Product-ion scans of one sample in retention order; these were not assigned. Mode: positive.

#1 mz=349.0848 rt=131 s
strong (>30%): 349.0824
medium (5-30%): 151.0275 159.0331 201.0520 203.0597 221.0691 231.1008 245.9411 247.0869 251.0850 291.0722 347.1626
weak (<5%): 118.0893 156.0669

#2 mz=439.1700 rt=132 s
strong (>30%): 349.1864 439.1728
medium (5-30%): 128.0788 136.0484 153.0323 197.0093 207.1180 245.0670 260.9635 295.0536 313.8060 349.1336 363.1691 420.1481

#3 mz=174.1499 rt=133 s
strong (>30%): 156.1406 174.1510
medium (5-30%): 124.0199 126.0412 128.8639 131.9982 133.9794 150.0174 151.9398 155.0430
weak (<5%): 127.0921 163.0260

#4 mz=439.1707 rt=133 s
strong (>30%): 349.1863 439.1696
medium (5-30%): 107.0865 200.0646 226.0352 239.0322 247.1104 270.0297 271.0386 283.0829 350.1896 365.0379 372.1050 437.1963

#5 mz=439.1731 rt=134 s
strong (>30%): 349.1836 439.1757
medium (5-30%): 129.0576 180.0873 222.0380 283.0821 284.0470 326.8426 341.1223 345.0547 350.1837 395.1604 402.8775 437.1427

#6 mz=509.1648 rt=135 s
strong (>30%): 509.1657
weak (<5%): 90.9763 131.0861 138.0890 265.1049 269.0524 327.1375 328.1391 349.1718 384.0139 452.2164 463.2080 474.2406 506.2573

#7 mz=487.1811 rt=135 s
strong (>30%): 393.2112 487.1844
medium (5-30%): 121.1038 171.1038 173.0978 187.1027 253.1652 335.0887 337.1671 394.2087 409.1792 423.2165 430.0935 442.2102

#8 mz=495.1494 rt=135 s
strong (>30%): 495.1486
medium (5-30%): 375.1992
weak (<5%): 101.0029 210.1342 269.1687 316.0732 327.1774 335.1427 391.1964 400.1922 422.0720 482.0079 493.1248 493.1753

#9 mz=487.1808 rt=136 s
strong (>30%): 393.2086 423.2192 487.1813
medium (5-30%): 86.0965 163.0297 173.0332 236.9629 251.0776 269.1268 277.1017 340.1733 394.2198 409.1803 485.2399

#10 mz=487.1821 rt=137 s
strong (>30%): 393.2130 487.1867
medium (5-30%): 162.9880 251.0836 272.1470 301.0547 324.0803 349.2000 404.9902 407.1939 409.1709 423.1792 423.2277 485.1795

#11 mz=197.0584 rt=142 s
strong (>30%): 168.0555 197.0582
medium (5-30%): 126.0444 139.0527 146.0419 155.0488
weak (<5%): 120.0263 133.0354 148.0576 159.0503 195.0532

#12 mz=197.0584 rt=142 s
strong (>30%): 168.0561 197.0584
medium (5-30%): 126.0452 133.0340 139.0531 146.0415 155.0463 159.0517
weak (<5%): 91.0236 130.0495 135.0318 148.0600 189.0324 193.0415

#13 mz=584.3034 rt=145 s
strong (>30%): 567.2766
medium (5-30%): 89.0596 117.0926 133.0833 153.0320 169.0658 202.0226 248.0683 277.1096 288.0184 558.0312 568.2885 569.2791 581.2651

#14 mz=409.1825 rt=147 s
strong (>30%): 407.1887 409.1831

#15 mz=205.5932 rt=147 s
strong (>30%): 161.0670 183.0781
medium (5-30%): 102.9133 139.0526 145.0190 163.0284 174.0751 181.0394 184.0929 189.0450

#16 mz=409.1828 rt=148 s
strong (>30%): 407.1891
medium (5-30%): 349.1849 409.1847

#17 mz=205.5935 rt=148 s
strong (>30%): 161.0656 183.0796
medium (5-30%): 126.0450 139.0543 148.0569 163.0290 181.0383 187.0327 189.0434
weak (<5%): 100.9922 145.0170 203.8916

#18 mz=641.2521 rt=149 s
strong (>30%): 371.2284
medium (5-30%): 89.0608 133.0866 156.0130 177.1136 271.0317 372.2321

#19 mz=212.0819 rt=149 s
strong (>30%): 212.0812
medium (5-30%): 126.0460 139.0538 161.0666 183.0791
weak (<5%): 138.0349 148.0589 168.0567 174.0759 177.0405 190.0661 199.0192 205.0434 207.0524

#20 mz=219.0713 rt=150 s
strong (>30%): 190.0688 219.0712
medium (5-30%): 139.0546 146.0438 155.0477 159.0503 161.0665 168.0555 181.0639 205.1478
weak (<5%): 133.0178 151.0287 176.1050 191.0705

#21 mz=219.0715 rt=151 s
strong (>30%): 190.0685 219.0716
medium (5-30%): 126.0440 146.0417 148.0580 155.0464 159.0516 161.0658 168.0569 181.0623
weak (<5%): 133.0205 145.0179 176.1049 177.0606

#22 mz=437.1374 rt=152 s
strong (>30%): 437.1373
medium (5-30%): 277.1018 379.1299 435.2209
weak (<5%): 145.0216 159.0397 207.0540 251.0858 252.0799 297.2101 379.0923 381.1402 434.2382 435.1035

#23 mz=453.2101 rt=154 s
strong (>30%): 451.2141 453.2095

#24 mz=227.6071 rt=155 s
strong (>30%): 161.0660 183.0798 205.0930 207.0530
medium (5-30%): 139.0530 145.0176 148.0599 152.0588 163.0283 181.0383 189.0445 225.0670
weak (<5%): 174.0706

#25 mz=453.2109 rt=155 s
strong (>30%): 451.2153
medium (5-30%): 393.2105 453.2147

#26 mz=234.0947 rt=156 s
strong (>30%): 205.0925 234.0958
medium (5-30%): 126.0481 139.0519 146.0428 148.0567 152.0628 161.0651 168.0562 174.0715 183.0788
weak (<5%): 163.0293 182.0600 212.0810

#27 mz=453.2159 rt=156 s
strong (>30%): 451.2156
medium (5-30%): 393.2110 453.2177

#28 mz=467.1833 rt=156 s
strong (>30%): 465.1949
medium (5-30%): 407.1897 467.1864
weak (<5%): 349.1833

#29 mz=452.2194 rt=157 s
strong (>30%): 393.2111 452.2191
medium (5-30%): 394.2123

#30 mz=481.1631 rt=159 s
strong (>30%): 481.1651
medium (5-30%): 423.1526 461.2840 478.3189 479.2498
weak (<5%): 89.0587 207.0477 221.0670 233.0676 236.1421 277.0988 308.1781 437.1711 479.1795

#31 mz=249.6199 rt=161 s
strong (>30%): 161.0653 163.0288 205.0919 207.0542 227.1057 233.0710
medium (5-30%): 139.0550 145.0175 174.0739 183.0788 189.0456 196.0867 225.0650 228.1086

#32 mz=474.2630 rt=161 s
strong (>30%): 89.0602 133.0866 459.2807
medium (5-30%): 177.1131 221.1392 460.2837

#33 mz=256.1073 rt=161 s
strong (>30%): 147.0388 160.0468 183.0768 256.1083
medium (5-30%): 138.0342 174.0757 204.0748 205.0202 205.0953 218.1049 235.0929 244.0424 249.0463 251.0819

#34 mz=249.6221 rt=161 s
strong (>30%): 205.0918 207.0554 227.1046
medium (5-30%): 89.0602 145.0180 148.0573 161.0661 163.0291 174.0718 181.0383 183.0798 189.0443 196.0858 233.0706

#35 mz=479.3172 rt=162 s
strong (>30%): 89.0600 133.0865 459.2803 460.2840 476.3072
medium (5-30%): 134.0900 177.1129 221.1394 461.2857 477.3101
weak (<5%): 265.1651

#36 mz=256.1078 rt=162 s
strong (>30%): 256.1068
medium (5-30%): 133.0213 139.0532 145.0175 152.0600 161.0650 168.0592 174.0746 183.0794 184.0843 205.0931 207.0546 227.1046 234.0914

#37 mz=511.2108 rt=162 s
strong (>30%): 509.2213 511.2108
medium (5-30%): 251.0818 451.2122
weak (<5%): 207.0550 233.0690 291.1110 393.2170 452.2158 453.2100

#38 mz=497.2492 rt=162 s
strong (>30%): 495.2413
medium (5-30%): 437.2362 497.2433

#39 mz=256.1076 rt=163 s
strong (>30%): 256.1073
medium (5-30%): 139.0530 161.0659 163.0284 168.0568 174.0777 177.0596 181.0648 183.0785 205.0911 207.0569 227.1034 233.0729 251.0794

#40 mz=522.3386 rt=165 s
strong (>30%): 89.0602 133.0867 503.3070 520.3333
medium (5-30%): 177.1129 221.1386 504.3105 522.3375
weak (<5%): 265.1654 505.3125

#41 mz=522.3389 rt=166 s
strong (>30%): 89.0601 133.0866 503.3070 520.3334
medium (5-30%): 177.1130 221.1388 504.3095 505.3126
weak (<5%): 265.1652 309.1909 522.3400

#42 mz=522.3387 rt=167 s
strong (>30%): 89.0601 133.0866 503.3066 520.3332
medium (5-30%): 177.1130 221.1392 504.3101 505.3117 522.3387
weak (<5%): 87.0446 265.1650

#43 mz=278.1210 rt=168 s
strong (>30%): 278.1217
medium (5-30%): 145.0202 146.0412 159.0529 161.0663 168.0542 183.0798 196.0882 205.0904 207.0504 227.1033 249.1160 251.0834
weak (<5%): 155.0510

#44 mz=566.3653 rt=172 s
strong (>30%): 89.0601 133.0867 547.3326 564.3593
medium (5-30%): 177.1129 221.1393 548.3359 566.3655

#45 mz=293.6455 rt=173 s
strong (>30%): 163.0298 207.0553 251.0820 271.1323 277.0982
medium (5-30%): 89.0602 161.0658 174.0754 183.0773 189.0464 196.0863 218.1009 233.0736 249.1176

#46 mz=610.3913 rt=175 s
strong (>30%): 89.0602 133.0867 591.3593 608.3860
medium (5-30%): 177.1135 592.3619 610.3914

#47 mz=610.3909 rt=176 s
strong (>30%): 133.0867 591.3591 608.3861
medium (5-30%): 89.0602 177.1131 592.3624 610.3916
weak (<5%): 221.1394

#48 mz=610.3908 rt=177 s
strong (>30%): 133.0866 591.3591 608.3859
medium (5-30%): 89.0602 177.1130 592.3624 610.3907
weak (<5%): 221.1395

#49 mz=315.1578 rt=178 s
strong (>30%): 315.1576
medium (5-30%): 89.0592 133.0862 207.0553 293.1455
weak (<5%): 145.0185 161.0684 163.0287 177.1126 189.0453 218.0989 251.0815 271.1313 277.1021

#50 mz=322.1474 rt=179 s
strong (>30%): 322.1469
medium (5-30%): 89.0596 103.0416 151.0661 159.0513 163.0321 168.0560 181.0610 182.0764 203.0696 205.0896 225.0894 227.1067 247.1086

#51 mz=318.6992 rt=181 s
strong (>30%): 89.0601 133.0864 177.1136
medium (5-30%): 80.0545 102.0687 111.0724 124.0821 146.0954 155.1003 199.1262 221.1402
weak (<5%): 90.0631 107.0695

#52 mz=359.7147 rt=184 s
strong (>30%): 89.0602 133.0862 177.1121
medium (5-30%): 144.0787 166.0895 188.1047 207.0546 210.1174 251.0827 337.1723 340.2093 340.7140 351.2018 351.7043

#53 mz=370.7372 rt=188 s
strong (>30%): 89.0600 133.0865 177.1130
medium (5-30%): 80.0552 102.0682 124.0814 134.0896 146.0945 155.1005 199.1265 221.1397 243.1546 265.1671 362.2245

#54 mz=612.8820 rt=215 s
strong (>30%): 89.0601 133.0862 177.1149
medium (5-30%): 87.0434 124.0841 134.0903 178.1161 199.1299 221.1390 243.1523 295.6921 353.2149 604.3627 612.8850

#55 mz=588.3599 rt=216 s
strong (>30%): 201.1127 588.3586
medium (5-30%): 89.0598 133.0877 177.1147 183.1026 202.1169 245.1370 289.1648 333.1932 343.1657 553.3161 571.3281 572.3410

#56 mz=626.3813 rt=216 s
strong (>30%): 89.0598 133.0865 177.1140 623.0320 624.0320
medium (5-30%): 87.0433 124.0821 221.1391 227.9237 265.1631 619.8726 623.3390 623.8699 624.3678

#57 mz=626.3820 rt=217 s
strong (>30%): 133.0866 623.0321
medium (5-30%): 89.0604 177.1142 199.1292 221.1387 541.0049 622.0287 624.0330 624.3732 626.3739
weak (<5%): 232.1306 245.9386 265.1685

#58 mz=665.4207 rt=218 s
strong (>30%): 89.0603 133.0860 177.1122 656.9070 657.4068 659.3917 665.4192
medium (5-30%): 155.1005 193.0508 221.1404 237.0747 265.1610 295.6933 657.9134

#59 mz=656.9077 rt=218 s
strong (>30%): 89.0607 133.0860 177.1122
medium (5-30%): 87.0420 134.0893 199.1251 221.1407 243.1529 265.1632 309.1947 317.7030 648.3875 654.3366 656.9110

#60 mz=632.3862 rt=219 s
strong (>30%): 201.1139 632.3860
medium (5-30%): 89.0613 133.0874 177.1091 183.1032 202.1169 227.1270 245.1389 246.1391 289.1662 333.1891 597.3508 615.3550

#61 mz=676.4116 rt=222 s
strong (>30%): 201.1136 676.4069
medium (5-30%): 89.0601 133.0854 177.1150 183.1017 202.1166 245.1411 246.1448 333.1985 377.2188 641.3724 659.3917 660.3716

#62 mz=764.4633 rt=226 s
strong (>30%): 201.1127 764.4597
medium (5-30%): 89.0589 133.0881 177.1133 221.1365 227.1295 245.1380 271.1532 289.1652 333.1897 359.2052 747.4014 762.9482

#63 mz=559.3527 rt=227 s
strong (>30%): 215.1288
medium (5-30%): 216.1318 259.1545 303.1816 523.3123 541.3250 559.3508
weak (<5%): 89.0609 133.0864 197.1198 347.2091 542.3261

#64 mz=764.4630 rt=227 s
strong (>30%): 201.1140 764.4612
medium (5-30%): 89.0604 133.0865 177.1177 183.1020 202.1153 245.1374 289.1690 333.1944 579.3525 747.4492 762.4346 762.9461

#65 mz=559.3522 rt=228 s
strong (>30%): 215.1288
medium (5-30%): 89.0599 133.0865 197.1178 216.1326 259.1557 303.1811 523.3112 524.3107 541.3214 559.3524
weak (<5%): 542.3271

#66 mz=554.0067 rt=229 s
strong (>30%): 215.1290
medium (5-30%): 89.0607 133.0867 166.0936 177.1128 199.1245 259.1541 303.1794 347.2077 523.3156 541.3267
weak (<5%): 197.1181 329.1954

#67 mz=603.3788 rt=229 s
strong (>30%): 215.1288
medium (5-30%): 89.0588 133.0862 216.1316 259.1538 303.1794 567.3374 568.3445 585.3486 603.3784
weak (<5%): 177.1128 197.1186 347.2080 586.3546

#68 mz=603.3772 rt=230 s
strong (>30%): 215.1287 603.3771
medium (5-30%): 133.0865 216.1319 259.1551 303.1807 347.2068 567.3376 568.3402 585.3495 586.3533
weak (<5%): 89.0598 197.1191

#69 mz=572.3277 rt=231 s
strong (>30%): 89.0604 133.0863 177.1144 215.1282 572.3243
medium (5-30%): 102.0683 144.0789 166.0910 185.1160 221.1451 259.1560 509.2952 555.3158 570.3437

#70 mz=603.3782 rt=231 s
strong (>30%): 215.1288 603.3790
medium (5-30%): 89.0602 133.0864 197.1181 216.1332 259.1554 303.1808 347.2071 567.3378 568.3423 585.3492 586.3500
weak (<5%): 391.2308

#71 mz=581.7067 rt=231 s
strong (>30%): 89.0605 133.0860 177.1120 215.1282 567.3356
medium (5-30%): 124.0795 155.1005 185.1183 221.1416 243.1541 259.1499 265.1720 347.2072 577.6885

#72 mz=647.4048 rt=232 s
strong (>30%): 215.1287 647.4038
medium (5-30%): 89.0599 133.0864 197.1169 216.1334 259.1553 303.1799 611.3637 629.3732 630.3770
weak (<5%): 125.0970 347.2081 612.3694

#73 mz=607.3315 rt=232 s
strong (>30%): 607.3304
medium (5-30%): 89.0594 180.1013 215.1274 303.1717 604.3840
weak (<5%): 133.0856 217.1369 221.1417 301.1611 304.1687 317.1524 419.2285 587.3534

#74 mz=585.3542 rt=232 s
strong (>30%): 215.1283
medium (5-30%): 89.0600 125.0987 133.0864 177.1102 188.1067 216.1325 243.1548 259.1557 265.1670 303.1839 567.3403 568.3456 585.3488

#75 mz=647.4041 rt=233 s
strong (>30%): 215.1289 647.4044
medium (5-30%): 89.0600 133.0867 177.1138 216.1322 259.1554 303.1813 347.2083 611.3655 629.3758 630.3810

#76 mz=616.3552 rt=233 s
strong (>30%): 89.0587 215.1283 616.3557
medium (5-30%): 125.9916 133.0849 185.1123 186.1180 216.1345 227.9265 245.9408 287.9535 413.9795 540.0028 613.3666

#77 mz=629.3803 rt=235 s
strong (>30%): 215.1291 629.3739
medium (5-30%): 89.0602 133.0865 177.1120 216.1304 221.1376 303.1813 304.1817 347.2051 523.3112 611.3611 621.7000 627.7248

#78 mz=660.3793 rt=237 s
strong (>30%): 215.1295 660.3887
medium (5-30%): 87.0418 89.0605 133.0852 177.1141 185.1180 199.1261 203.1431 216.1322 221.1445 295.1861 657.3840 658.3892

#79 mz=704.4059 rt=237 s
strong (>30%): 215.1297 704.4105
medium (5-30%): 89.0619 133.0863 185.1166 221.1467 259.1595 301.1508 339.1706 347.2050 411.1654 479.2816 702.4190 702.4508

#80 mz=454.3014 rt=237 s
strong (>30%): 199.1344
medium (5-30%): 89.0581 200.1411 229.1447 255.1487 355.2611 368.1850 419.2638 437.2817 454.3044
weak (<5%): 114.0708 142.0633 199.1014 279.1394

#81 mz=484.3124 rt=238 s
strong (>30%): 229.1457
medium (5-30%): 89.0620 133.0849 155.1046 177.1102 188.1003 199.1311 203.1306 273.1736 344.1754 373.2050 449.2766 467.2816 482.3228

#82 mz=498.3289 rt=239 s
strong (>30%): 199.1350
medium (5-30%): 89.0611 133.0856 200.1350 463.2908 464.2920 498.3237
weak (<5%): 102.0707 124.0781 131.0825

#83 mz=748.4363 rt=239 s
strong (>30%): 215.1278 748.4358
medium (5-30%): 89.0593 125.0944 185.1194 203.0835 286.6873 303.1856 315.7381 688.8134 695.3815 731.4036 745.9835 746.4839

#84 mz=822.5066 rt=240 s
strong (>30%): 215.1284 822.5024
medium (5-30%): 89.0596 133.0862 177.1123 197.1207 216.1343 241.1483 259.1556 260.1612 303.1824 347.2082
weak (<5%): 787.4619 805.4765

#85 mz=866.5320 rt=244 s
strong (>30%): 215.1277 866.5258
medium (5-30%): 89.0614 133.0900 177.1101 197.1190 215.0892 241.1475 259.1554 260.1581 303.1833 304.1871 347.2176 849.4890

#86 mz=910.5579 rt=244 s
strong (>30%): 215.1293 910.5543
medium (5-30%): 87.0448 133.0865 197.1164 216.1310 259.1569 285.1723 303.1785 347.2100 391.2324 468.5333 811.4882 895.4103

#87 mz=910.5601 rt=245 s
strong (>30%): 215.1283 910.5566
medium (5-30%): 89.0607 133.0879 147.0817 177.1154 216.1302 259.1542 303.1830 304.1811 375.2021 812.5040 875.5206 906.0634

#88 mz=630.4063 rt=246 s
strong (>30%): 199.1341 630.4042
medium (5-30%): 133.0845 177.1144 200.1378 595.3755
weak (<5%): 596.3628

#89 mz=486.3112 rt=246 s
strong (>30%): 215.1287 468.7966 469.2954
medium (5-30%): 87.0435 121.0794 125.0983 133.0891 215.1006 221.1460 236.0745 349.1898 361.2074 402.7479 471.2629

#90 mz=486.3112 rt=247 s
strong (>30%): 133.0880 215.1298 468.7871
medium (5-30%): 97.1046 135.0811 187.1180 216.1294 243.1505 254.1431 284.6855 295.1694 424.7602 433.0587 484.2139

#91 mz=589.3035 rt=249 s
strong (>30%): 199.1338 333.1844 346.1921 348.2085 464.2196 465.2262 466.2326 589.2961
medium (5-30%): 89.0610 133.0859 299.1447 406.2065 447.2174 586.3855

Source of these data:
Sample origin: Homo sapiens
Instrument: maXis impact HD
Preparation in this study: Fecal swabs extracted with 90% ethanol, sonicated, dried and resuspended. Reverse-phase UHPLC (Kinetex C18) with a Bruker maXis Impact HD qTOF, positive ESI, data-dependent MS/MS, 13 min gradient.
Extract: 90% ethanol-water
Method: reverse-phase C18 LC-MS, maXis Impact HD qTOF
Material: stool (fecal swab)
Title: American Gut Phase 1 - Metabolomics
Accession: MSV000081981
